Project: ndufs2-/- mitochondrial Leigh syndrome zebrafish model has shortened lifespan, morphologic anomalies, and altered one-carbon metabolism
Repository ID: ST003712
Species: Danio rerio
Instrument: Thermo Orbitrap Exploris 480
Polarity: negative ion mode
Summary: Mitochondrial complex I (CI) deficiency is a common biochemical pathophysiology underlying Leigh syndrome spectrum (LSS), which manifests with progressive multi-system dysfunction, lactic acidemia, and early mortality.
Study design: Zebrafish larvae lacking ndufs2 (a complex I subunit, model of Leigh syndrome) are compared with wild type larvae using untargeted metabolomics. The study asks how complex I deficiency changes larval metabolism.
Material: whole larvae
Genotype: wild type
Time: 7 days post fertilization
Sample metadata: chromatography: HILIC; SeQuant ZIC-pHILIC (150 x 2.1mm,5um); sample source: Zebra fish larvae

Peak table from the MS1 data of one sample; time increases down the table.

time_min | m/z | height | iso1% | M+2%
6.43 | 142.976 | 1.3e5 | - | -
6.43 | 155.072 | 1.2e5 | - | -
6.45 | 196.069 | 1.8e6 | 18 | -
6.45 | 282.085 | 1.0e6 | 16 | -
6.45 | 853.260 | 8.8e5 | - | -
6.45 | 144.031 | 6.2e5 | - | -
6.45 | 150.068 | 6.1e5 | - | -
6.45 | 666.146 | 5.5e5 | - | -
6.45 | 126.020 | 5.3e5 | - | -
6.45 | 205.036 | 5.2e5 | - | -
6.45 | 191.057 | 3.7e5 | - | -
6.45 | 176.057 | 3.0e5 | - | -
6.45 | 142.051 | 1.9e5 | - | -
6.45 | 328.073 | 1.7e5 | - | -
6.45 | 417.141 | 1.7e5 | - | -
6.45 | 156.067 | 1.0e5 | - | -
6.45 | 187.025 | 1.0e5 | - | -
6.48 | 344.054 | 4.4e5 | - | -
6.48 | 175.025 | 4.0e5 | - | -
6.48 | 176.003 | 3.1e5 | - | -
6.48 | 196.092 | 2.6e5 | - | -
6.48 | 114.937 | 2.2e5 | - | -
6.48 | 341.111 | 2.0e5 | - | -
6.48 | 171.020 | 2.0e5 | - | -
6.48 | 171.030 | 1.2e5 | - | -
6.48 | 185.155 | 1.1e5 | - | -
6.50 | 155.002 | 1.3e6 | - | -
6.50 | 259.069 | 5.9e5 | - | -
6.50 | 322.072 | 5.4e5 | - | -
6.50 | 1072.322 | 2.2e5 | - | -
6.50 | 126.987 | 2.0e5 | - | -
6.50 | 227.166 | 1.6e5 | - | -
6.50 | 257.240 | 1.6e5 | - | -
6.50 | 135.031 | 1.1e5 | - | -
6.50 | 219.058 | 1.1e5 | - | -
6.50 | 359.231 | 1.1e5 | - | -
6.52 | 203.020 | 8.3e5 | - | -
6.52 | 782.366 | 3.5e5 | 49 | -
6.52 | 612.319 | 3.3e5 | 52 | -
6.52 | 395.160 | 2.1e5 | - | -
6.52 | 267.233 | 2.0e5 | - | -
6.52 | 221.067 | 1.6e5 | - | -
6.52 | 397.101 | 1.2e5 | - | -
6.52 | 167.036 | 1.2e5 | - | -
6.52 | 871.236 | 1.2e5 | - | -
6.55 | 129.020 | 1.1e6 | - | -
6.55 | 437.117 | 2.4e5 | - | -
6.55 | 386.121 | 2.4e5 | - | -
6.55 | 168.078 | 2.3e5 | - | -
6.55 | 708.131 | 1.8e5 | - | -
6.55 | 286.189 | 1.5e5 | - | -
6.55 | 513.113 | 1.4e5 | - | -
6.55 | 113.055 | 1.1e5 | - | -
6.55 | 234.029 | 1.0e5 | - | -
6.57 | 301.141 | 3.2e5 | - | -
6.57 | 95.025 | 2.8e5 | - | -
6.57 | 489.068 | 2.7e5 | - | -
6.57 | 311.296 | 2.3e5 | - | -
6.57 | 497.139 | 2.3e5 | - | -
6.57 | 473.094 | 2.2e5 | - | -
6.57 | 256.029 | 2.1e5 | - | -
6.57 | 270.006 | 1.7e5 | - | -
6.57 | 672.154 | 1.5e5 | - | -
6.57 | 491.065 | 1.1e5 | - | -
6.57 | 724.105 | 1.1e5 | - | -
6.57 | 482.958 | 1.0e5 | - | -
6.57 | 236.993 | 1.0e5 | - | -
6.59 | 218.055 | 7.4e5 | - | -
6.59 | 370.090 | 5.5e5 | - | -
6.59 | 201.125 | 4.9e5 | - | -
6.59 | 781.864 | 3.2e5 | - | -
6.59 | 316.032 | 2.9e5 | - | -
6.59 | 475.073 | 1.7e5 | - | -
6.59 | 302.052 | 1.2e5 | - | -
6.59 | 276.014 | 1.1e5 | - | -
6.62 | 388.100 | 1.5e6 | 16 | -
6.62 | 165.020 | 1.1e6 | - | -
6.62 | 254.032 | 6.1e5 | - | -
6.62 | 300.058 | 3.6e5 | - | -
6.62 | 112.988 | 3.0e5 | - | -
6.62 | 147.030 | 2.4e5 | - | -
6.62 | 711.857 | 1.9e5 | 89 | -
6.62 | 360.079 | 1.8e5 | - | -
6.62 | 320.063 | 1.8e5 | - | -
6.62 | 398.035 | 1.5e5 | - | -
6.62 | 822.020 | 1.2e5 | - | -
6.62 | 294.042 | 1.0e5 | - | -
6.64 | 630.325 | 6.3e5 | 58 | -
6.64 | 166.037 | 5.3e5 | - | -
6.64 | 158.912 | 1.1e5 | - | -
6.67 | 116.072 | 1.4e6 | - | -
6.67 | 187.073 | 1.1e6 | 9 | -
6.67 | 184.011 | 1.1e6 | 17 | -
6.67 | 258.183 | 3.3e5 | - | -
6.67 | 463.184 | 2.6e5 | 24 | -
6.67 | 294.994 | 2.2e5 | - | -
6.67 | 96.009 | 1.4e5 | - | -
6.69 | 144.067 | 4.1e5 | - | -
6.69 | 223.020 | 1.7e5 | - | -
6.69 | 174.114 | 1.6e5 | - | -
